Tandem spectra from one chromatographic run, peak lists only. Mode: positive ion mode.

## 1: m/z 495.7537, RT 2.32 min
m, 5-25%: [252.1146,370.1872,493.2287,128.0549,419.7138,341.1594,156.0581,253.1102,344.1438,480.2152,279.1043,136.0455,237.0673,256.1257,139.9345,202.0099,371.6768,419.2176,386.1920,242.1410,360.0829,168.9640,215.9474,438.2079,102.0211,163.0669,129.0661,203.0823,246.1077,495.7548,473.7013,231.1469,383.1759]
s, above 25% of base peak: [155.0535,127.0559,418.7129]

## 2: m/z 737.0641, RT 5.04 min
m, 5-25%: [490.3056,136.0473,341.1347,645.3273,277.1402,735.5186,185.1050,439.1938,606.3135,518.2958,518.7802,324.1895,450.7181,171.0942,129.0729,512.3345,204.0752,486.2882,147.0460,249.1458,332.1537,361.2672,161.0661,187.0632,528.8076,132.0698,673.3544,242.9182,275.1198,490.2755,293.0956]
s, above 25% of base peak: [437.1860,438.1897,184.0507,319.2908,318.2854]

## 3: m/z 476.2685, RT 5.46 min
m, 5-25%: [313.2591,109.0697,308.2855,433.2177,111.0830,105.0352,339.2236,93.0326,163.1255,194.9791,181.1357,137.0983,265.2364,173.1063,247.2287,337.2582,350.1706,95.0561,121.0684,107.0522,265.3129,295.3019,98.9507,139.0844,299.2197,153.1050,331.2052,420.1704,316.2439,358.2296,343.2853,352.1823,112.0786,189.1630,314.2621]
s, above 25% of base peak: [339.2768]

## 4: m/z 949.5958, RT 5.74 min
m, 5-25%: [292.2868,438.2883,509.2655,184.0470,439.3021,487.2892,314.2704,512.3611,227.0812,570.3439,877.4514,174.0071,340.2859,921.9809,182.9337,464.3587,485.2757,444.2375,548.3630,905.5908,482.2718,494.5466,338.3084,945.1061,404.1721,794.5823,420.2759,800.5950,468.3082,795.6193,486.3799]
s, above 25% of base peak: [464.3036,486.2894,465.3166,339.2782,510.3517]

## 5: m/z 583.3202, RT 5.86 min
m, 5-25%: [317.0477,303.1875,303.1252,167.9654,123.0853,85.0649,186.0549,285.2929,264.2581,116.0413,119.0574,305.2020,341.1706,217.0914,242.2684,207.1868,332.2154,95.0649,369.3352,429.3135,157.1226,249.2392,267.2525,345.0888,95.0481,110.0751,68.0108,108.9929,393.1658,565.3062,97.0705,285.2291]
s, above 25% of base peak: [154.9834,341.2892,98.9494,155.9896]

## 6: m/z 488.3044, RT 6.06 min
w, below 5%: [128.0336,197.0671,445.3370,447.3242,366.2922,217.1733,446.3276,312.3035,135.0894,320.3153,176.8037,141.1154,124.0467,424.4106,461.2272,219.1496,119.0486,177.9729,427.3192,165.1070,220.1485,472.4035,278.1917,295.3017]
m, 5-25%: [194.9796,427.2535,120.9332,145.9712,365.2943,447.2718,226.2335,178.9702,488.3063]
s, above 25% of base peak: [445.2606,176.9689,446.2635]

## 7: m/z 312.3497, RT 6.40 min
w, below 5%: [271.1053,186.0993]
m, 5-25%: [149.0324,273.3424,121.0467,245.1733,119.0531,220.0426,186.0803,128.9940,254.2428,175.0318,105.0006,190.0888,168.0455,151.1272,230.0755,226.0463,163.0824,213.1027,271.1511,273.1288,268.0761,296.1227,282.3023,150.0512]
s, above 25% of base peak: [312.3484]

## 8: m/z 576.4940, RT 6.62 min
m, 5-25%: [558.4753,220.1606,124.9676,104.0746,264.2583,181.0778,157.0130,351.1870,298.1718,89.0195,184.0551,297.8560,200.2394,262.2265,185.0375,311.1560,520.4299,357.1280,573.3581,190.1405,263.2316,423.2445,108.0132,317.1709,86.0611,203.1230,307.2094,360.0003,237.0895,260.1540,296.2114]
s, above 25% of base peak: [219.1540,298.2966,576.4936,299.3006,259.1478]

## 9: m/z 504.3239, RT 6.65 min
m, 5-25%: [252.1107,444.2999,191.0849,151.0466,255.1408,181.1011,190.1014,216.0793,218.0946,197.0606,445.3052,252.0350,502.3906,179.0478,501.3674,271.1872,357.7221,169.0574,332.2483,107.0523,363.1608,208.1124,246.1611,422.1331,192.1169,107.0166,211.1193,334.1607,490.1982,113.0260,217.0799,228.1165]
s, above 25% of base peak: [504.3232,332.1690,254.1218,236.1109]

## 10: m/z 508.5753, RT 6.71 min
w, below 5%: [113.1026,174.1008,250.1540,337.6912,107.0131,147.0702,323.2469,370.3063,228.1824,324.3058,235.1451,175.0835,201.1125,465.8727,505.7908]
m, 5-25%: [266.1250,202.1015,248.1080,506.5571,249.1100,221.0969,230.0983,220.1159,270.2983,136.0805,205.0735,192.0341,197.0629,132.0744,193.1018,250.2358,201.2196,457.0202,172.9964,287.3079]
s, above 25% of base peak: [508.5727]

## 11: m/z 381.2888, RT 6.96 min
m, 5-25%: [123.0745,365.2098,204.1098,260.3178,310.3364,237.7624,290.2340,280.1123,269.8827,283.1116,367.1576,238.0537,305.3798,77.0886,282.0989]
s, above 25% of base peak: [381.2918,242.2685,79.0144,60.9133,249.0771,57.9144,131.0552,379.1929,127.0996,132.0587,222.1091,336.1919,109.0680,158.1711,215.1248,328.7861]

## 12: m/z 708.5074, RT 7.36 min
m, 5-25%: [663.4534,664.4535,185.0511,552.3240,608.3842,245.1684,496.2642,665.4539,467.3828,439.1909,598.9250,200.1633,704.5445,410.7574,495.3341,87.0101,127.1195,704.4137,361.2647,410.9347,150.1679,242.2636,507.4667,706.5258,181.0616,224.0506,335.1640,592.3365,643.0466,86.0562,115.0367,684.2254]
s, above 25% of base peak: [184.0504,607.3868,551.3218,495.2564]

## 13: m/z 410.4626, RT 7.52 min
w, below 5%: [204.0726,109.0636,221.1411,117.0439,249.2274,254.0748,243.2718,270.2940,109.0802,242.2663,302.2849,296.0268,196.0360,199.1045]
m, 5-25%: [186.1946,317.6776,327.3383,158.1712,79.0815,369.2247,390.2349,85.0622,187.2048,264.2488,272.2522]
s, above 25% of base peak: [410.4617]

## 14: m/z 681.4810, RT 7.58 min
m, 5-25%: [439.1983,554.3235,609.3983,553.3380,497.2613,665.4576,679.4438,339.3358,338.3235,177.1159,321.2962,495.3185,611.4152,664.5444,494.1008,443.7773,539.7900,608.4907,114.0556,156.1173,249.2367,289.9999,386.2080,299.1165,365.1218,340.3236,606.5353,665.5128]
s, above 25% of base peak: [607.3853,551.3225,495.2594,663.4510,608.3915,552.3254,664.4513,496.2607]

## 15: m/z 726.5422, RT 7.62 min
m, 5-25%: [585.5208,542.4858,686.4388,392.2823,263.2203,544.5002,666.4699,543.4929,307.2836,163.1203,667.4639,135.0865,666.5454,185.0545,109.0683,685.4403,266.2646,362.2554,668.4780,146.9530,265.2376,330.2686,669.4931,116.9986,365.2571,83.0528,205.0961,184.8643,338.2652,364.2581,92.0183]
s, above 25% of base peak: [184.0493,337.2634,339.2772,361.2616,363.2748]

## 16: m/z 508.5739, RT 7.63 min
w, below 5%: [227.1413,242.2771,254.8451,492.4977]
m, 5-25%: [163.1203,253.2417,174.0597,376.0242,308.6953,189.0207,275.2253,354.3605,256.2626,284.2834,199.0649,377.7957,506.5552,150.9803,130.9615,88.0389,270.2970,366.2924,488.3682,432.4384,437.1682,234.9254,270.2616,310.3006,242.8283,396.3451,498.7822,179.0846]
s, above 25% of base peak: [508.5738]

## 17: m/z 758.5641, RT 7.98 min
m, 5-25%: [579.8483,120.0423,140.0459,339.8720,132.9511,152.1824,133.9917,658.0142,341.3029,591.9935,157.1176,556.9157,185.0672,244.8931,696.2903,589.6934,507.1329,600.7220,656.6636,205.1817,515.8957,530.9495,243.1229,389.9166,175.0422,209.1105,237.9797,650.1441,669.1572,246.0861,378.9213,517.8843,613.9886,661.8033,480.8154]
s, above 25% of base peak: [184.0522]

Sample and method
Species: Homo sapiens
Mass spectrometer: maXis
Study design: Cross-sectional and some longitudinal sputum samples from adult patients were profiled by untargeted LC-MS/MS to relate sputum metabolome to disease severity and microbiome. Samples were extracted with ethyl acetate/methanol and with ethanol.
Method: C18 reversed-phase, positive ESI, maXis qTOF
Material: sputum
Dataset: Cross Sectional CF Sputum Samples
